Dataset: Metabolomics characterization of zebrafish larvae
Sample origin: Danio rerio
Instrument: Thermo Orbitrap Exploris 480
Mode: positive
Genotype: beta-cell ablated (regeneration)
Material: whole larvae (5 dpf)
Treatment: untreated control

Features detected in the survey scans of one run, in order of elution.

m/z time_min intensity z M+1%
780.481 5.69 2.3e5 - -
692.523 5.69 1.1e5 - -
84.062 5.69 9.8e4 - -
479.345 5.69 9.2e4 - -
859.602 5.69 8.9e4 - -
86.096 5.69 8.2e4 - -
836.606 5.69 6.7e4 - -
165.054 5.71 2.4e5 - -
761.585 5.71 9.0e4 - -
86.953 5.71 8.6e4 - -
84.948 5.71 6.3e4 - -
295.166 5.74 2.4e5 1 22
327.106 5.74 9.7e4 - -
174.059 5.75 2.8e5 - -
82.048 5.75 1.4e5 - -
746.567 5.75 1.2e5 1 55
523.873 5.75 6.9e4 - -
189.070 5.76 1.6e5 - -
92.510 5.76 1.1e5 - -
345.144 5.77 6.4e4 - -
164.064 5.78 7.0e4 - -
82.052 5.80 4.3e5 - -
723.515 5.80 1.2e5 - -
164.048 5.80 9.5e4 - -
545.385 5.80 8.7e4 - -
85.076 5.83 1.6e5 - -
98.071 5.83 8.7e4 - -
875.600 5.84 7.8e4 - -
84.062 5.84 6.5e4 - -
791.578 5.86 5.7e5 - -
822.598 5.86 5.3e5 - -
121.076 5.86 1.3e5 - -
92.510 5.86 1.2e5 - -
86.953 5.86 9.5e4 - -
794.566 5.87 6.0e5 - -
186.039 5.87 3.1e5 - -
760.578 5.87 2.5e5 - -
210.049 5.87 1.5e5 - -
501.359 5.87 1.4e5 2 46
779.577 5.87 1.4e5 - -
807.474 5.87 1.3e5 - -
84.948 5.87 7.7e4 - -
824.609 5.89 7.2e4 - -
718.538 5.90 2.9e5 - -
874.595 5.90 1.1e5 - -
784.579 5.91 6.2e5 - -
792.589 5.91 3.9e5 1 49
795.572 5.91 3.4e5 - -
791.540 5.91 1.9e5 - -
89.843 5.91 1.5e5 - -
772.584 5.91 8.7e4 - -
201.645 5.91 7.4e4 - -
92.622 5.91 6.6e4 - -
748.528 5.92 4.0e5 1 50
722.512 5.92 2.8e5 - -
707.597 5.92 1.3e5 - -
82.400 5.92 7.5e4 - -
82.053 5.93 4.2e5 - -
80.037 5.93 2.4e5 - -
127.087 5.93 1.4e5 - -
744.554 5.94 4.1e5 1 52
890.639 5.94 6.5e4 - -
733.558 5.95 4.7e5 1 27
790.536 5.95 3.7e5 - -
717.592 5.95 3.4e5 - -
806.648 5.95 2.0e5 1 43
785.585 5.95 1.8e5 - -
89.843 5.95 1.7e5 - -
719.542 5.95 1.5e5 - -
82.053 5.97 3.7e5 - -
823.603 5.97 2.9e5 - -
224.041 5.97 1.1e5 - -
84.948 5.97 9.5e4 - -
806.697 5.97 8.8e4 - -
867.626 5.97 6.5e4 - -
171.113 5.98 1.7e5 - -
235.111 5.98 8.3e4 - -
523.372 5.98 6.6e4 - -
238.057 6.00 4.7e5 - -
718.594 6.00 1.5e5 - -
787.669 6.00 1.0e5 1 66
749.618 6.00 7.4e4 - -
278.089 6.02 6.1e5 - -
318.081 6.02 2.9e5 - -
101.071 6.03 2.6e5 - -
89.843 6.03 1.3e5 - -
83.060 6.03 8.4e4 - -
690.545 6.03 7.5e4 - -
346.332 6.04 1.6e5 - -
700.572 6.04 1.4e5 - -
508.366 6.04 6.5e4 - -
89.731 6.06 6.7e5 - -
864.622 6.06 5.7e5 1 54
829.555 6.06 2.8e5 - -
810.586 6.06 2.4e5 1 19
767.578 6.06 1.5e5 1 22
92.510 6.06 1.2e5 - -
706.539 6.07 5.4e5 1 47
806.471 6.07 2.7e5 - -
770.569 6.07 1.1e5 - -
